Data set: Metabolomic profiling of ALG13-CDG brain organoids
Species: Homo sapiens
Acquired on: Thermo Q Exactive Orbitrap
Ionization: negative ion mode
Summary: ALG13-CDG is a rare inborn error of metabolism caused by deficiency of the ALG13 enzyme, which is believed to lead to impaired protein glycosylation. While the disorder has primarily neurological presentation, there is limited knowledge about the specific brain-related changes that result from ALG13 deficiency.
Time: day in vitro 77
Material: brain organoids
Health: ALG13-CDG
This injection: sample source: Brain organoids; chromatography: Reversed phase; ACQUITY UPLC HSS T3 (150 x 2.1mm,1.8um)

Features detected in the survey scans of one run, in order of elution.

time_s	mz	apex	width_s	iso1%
721	320.134	1.2e6	10	18
721	159.066	8.9e5	20	-
721	71.050	6.0e5	10	-
722	318.028	4.5e6	12	7
722	146.082	4.5e6	10	8
722	316.080	3.4e6	10	10
722	459.196	1.3e6	6	22
722	256.077	1.0e6	10	-
723	300.106	1.2e7	10	12
723	219.101	1.7e6	11	-
723	88.041	1.5e6	11	-
723	342.116	8.1e5	11	-
723	281.099	8.0e5	12	19
723	382.109	5.6e5	11	-
723	240.085	5.2e5	10	-
724	218.098	2.9e6	10	-
724	155.002	7.3e6	4	-
724	218.108	1.5e6	10	-
725	119.035	5.4e6	27	-
727	129.056	7.9e6	7	6
727	199.001	6.9e5	17	-
728	364.081	1.5e6	9	13
730	155.002	7.6e6	5	-
732	96.970	9.0e6	10	-
732	87.009	1.7e7	3	-
732	171.066	9.2e5	124	-
735	130.944	1.2e7	4	-
735	147.066	3.2e6	46	7
735	145.051	1.5e6	111	-
735	96.970	8.7e6	3	-
735	200.166	1.4e6	98	-
735	414.098	1.2e6	9	17
736	412.082	5.5e5	10	22
737	444.033	5.0e5	17	-
738	346.055	1.3e7	14	11
738	428.059	7.3e5	14	13
739	261.038	1.3e7	14	7
739	96.970	8.4e6	65	-
740	496.269	5.6e5	10	-
740	693.119	5.5e5	12	-
741	99.045	3.7e6	54	6
741	78.959	1.2e6	4	-
747	102.028	1.5e6	50	16
747	127.040	9.1e5	108	-
748	198.017	1.5e6	13	-
749	183.028	2.6e6	53	-
749	227.041	7.4e5	113	-
749	147.030	6.8e5	2	-
749	87.009	1.4e7	5	-
749	155.002	7.6e6	43	-
750	218.140	9.9e6	104	-
750	259.022	1.5e6	32	-
753	114.093	3.0e6	83	6
753	141.056	9.3e5	51	-
754	219.143	1.1e6	157	-
755	130.944	1.2e7	6	-
756	87.009	1.2e7	6	-
757	147.030	7.6e6	7	6
757	229.033	1.3e6	10	8
757	71.014	8.5e5	13	-
761	130.944	1.2e7	5	-
761	181.051	9.0e6	12	11
761	115.004	1.4e6	15	-
761	119.035	5.0e6	12	-
763	87.009	1.1e7	3	-
763	188.093	1.3e6	45	11
767	200.002	5.7e5	10	-
767	175.098	6.3e5	56	-
769	141.056	1.0e6	4	-
769	222.077	6.7e5	10	-
770	119.035	4.4e6	6	-
770	122.061	5.8e5	425	-
771	141.056	1.1e6	3	-
773	101.025	1.0e7	28	-
774	130.944	1.2e7	15	-
774	117.019	4.4e6	28	-
774	169.017	1.3e6	214	-
776	89.050	7.4e5	65	-
778	212.075	1.2e7	79	-
779	155.002	7.6e6	25	-
779	119.035	4.8e6	8	-
779	169.048	3.7e6	61	-
779	154.088	3.6e6	69	-
779	94.981	3.0e6	195	-
779	176.039	2.3e6	10	7
779	144.067	1.5e6	45	-
779	215.185	5.8e5	90	-
780	157.051	5.5e5	35	-
780	130.944	1.2e7	3	-
780	103.004	2.6e6	20	4
782	88.049	7.3e6	69	-
782	246.171	5.3e5	71	-
783	186.077	5.0e5	102	-
783	158.082	2.4e6	36	-
783	186.974	6.6e5	106	-
785	254.078	1.6e6	9	11
785	117.056	1.0e7	3	-
786	119.035	5.4e6	21	-
786	108.996	1.4e6	139	-
787	117.056	1.5e7	3	-
